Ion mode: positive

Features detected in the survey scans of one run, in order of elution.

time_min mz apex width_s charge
0.04 298.045 8.6e3 17 -
0.09 220.169 4.1e3 12 -
0.11 194.156 4.7e3 6 -
0.12 232.927 5.1e3 3 -
0.24 232.930 5.4e3 9 -
0.26 139.988 1.6e4 2 -
0.26 98.961 4.1e3 2 -
0.27 295.123 6.3e3 2 -
0.28 203.224 2.2e4 2 1
0.28 305.152 3.9e3 2 -
0.29 313.171 6.1e3 2 3
0.29 146.166 2.3e4 2 1
0.29 129.139 2.1e4 2 1
0.29 112.111 1.7e4 2 1
0.30 369.683 4.0e3 3 2
0.30 257.979 2.2e4 2 -
0.30 273.955 1.3e4 4 -
0.30 274.968 7.2e3 2 -
0.30 239.139 7.0e3 2 -
0.30 168.025 6.9e3 2 -
0.30 145.008 6.4e3 1 -
0.30 341.105 5.9e3 2 -
0.30 159.560 4.6e3 2 -
0.30 186.037 4.4e3 2 -
0.30 256.954 4.1e3 2 -
0.31 239.969 2.1e4 2 1
0.31 301.039 1.8e4 1 -
0.31 198.943 1.7e4 2 -
0.31 169.046 1.7e4 1 -
0.31 146.030 1.3e4 2 -
0.31 262.010 1.3e4 1 -
0.31 238.156 1.1e4 1 -
0.31 202.635 8.5e3 2 -
0.31 323.094 8.0e3 2 1
0.31 124.041 7.8e3 2 -
0.31 125.037 6.9e3 2 -
0.31 168.566 6.7e3 2 -
0.31 300.079 6.6e3 2 -
0.31 303.037 5.9e3 1 -
0.31 178.120 5.7e3 2 -
0.31 200.975 5.4e3 1 -
0.31 73.531 4.6e3 2 -
0.31 225.991 2.0e4 2 -
0.31 109.076 1.8e4 2 -
0.31 126.102 1.3e4 2 1
0.31 234.147 5.3e3 2 -
0.32 84.080 2.1e4 1 -
0.32 237.071 1.3e4 2 -
0.32 218.151 1.1e4 2 -
0.32 299.045 9.8e3 1 -
0.32 171.151 8.1e3 3 1
0.32 298.189 3.9e3 2 -
0.32 185.115 3.7e3 2 -
0.32 420.972 1.9e4 1 -
0.32 288.923 1.7e4 1 -
0.32 169.096 1.3e4 1 1
0.32 236.907 8.7e3 1 -
0.32 424.899 5.9e3 1 -
0.32 608.963 4.4e3 2 -
0.33 494.982 2.2e4 1 -
0.33 188.177 2.1e4 2 -
0.33 327.056 2.0e4 1 -
0.33 510.955 1.9e4 1 -
0.33 443.130 1.9e4 1 -
0.33 336.846 1.7e4 2 -
0.33 226.952 1.4e4 1 -
0.33 291.014 1.3e4 1 -
0.33 200.042 1.3e4 1 -
0.33 459.105 1.2e4 1 -
0.33 158.965 1.2e4 2 -
0.33 361.002 1.0e4 2 -
0.33 189.162 1.0e4 2 -
0.33 646.930 8.6e3 1 -
0.33 426.993 8.4e3 1 -
0.33 556.950 8.3e3 1 -
0.33 630.957 7.9e3 1 -
0.33 209.049 6.9e3 1 -
0.33 322.871 6.4e3 1 -
0.33 508.862 4.9e3 2 -
0.33 624.937 4.0e3 1 -
0.33 372.886 3.9e3 1 -
0.33 446.893 2.1e4 1 -
0.33 378.904 2.1e4 1 -
0.33 530.854 2.1e4 1 -
0.33 480.840 2.0e4 1 -
0.33 387.009 1.9e4 1 -
0.33 698.780 1.8e4 1 -
0.33 682.806 1.7e4 1 -
0.33 646.769 1.5e4 1 -
0.33 326.888 1.5e4 1 -
0.33 598.843 1.5e4 1 -
0.33 124.922 1.5e4 1 -
0.33 412.851 1.3e4 1 -
0.33 750.794 1.3e4 1 -
0.33 782.744 1.3e4 1 -
0.33 358.839 1.2e4 1 -
0.33 714.753 1.2e4 1 -
0.33 578.778 1.2e4 1 -
0.33 371.035 1.1e4 1 -
0.33 106.950 1.1e4 1 -
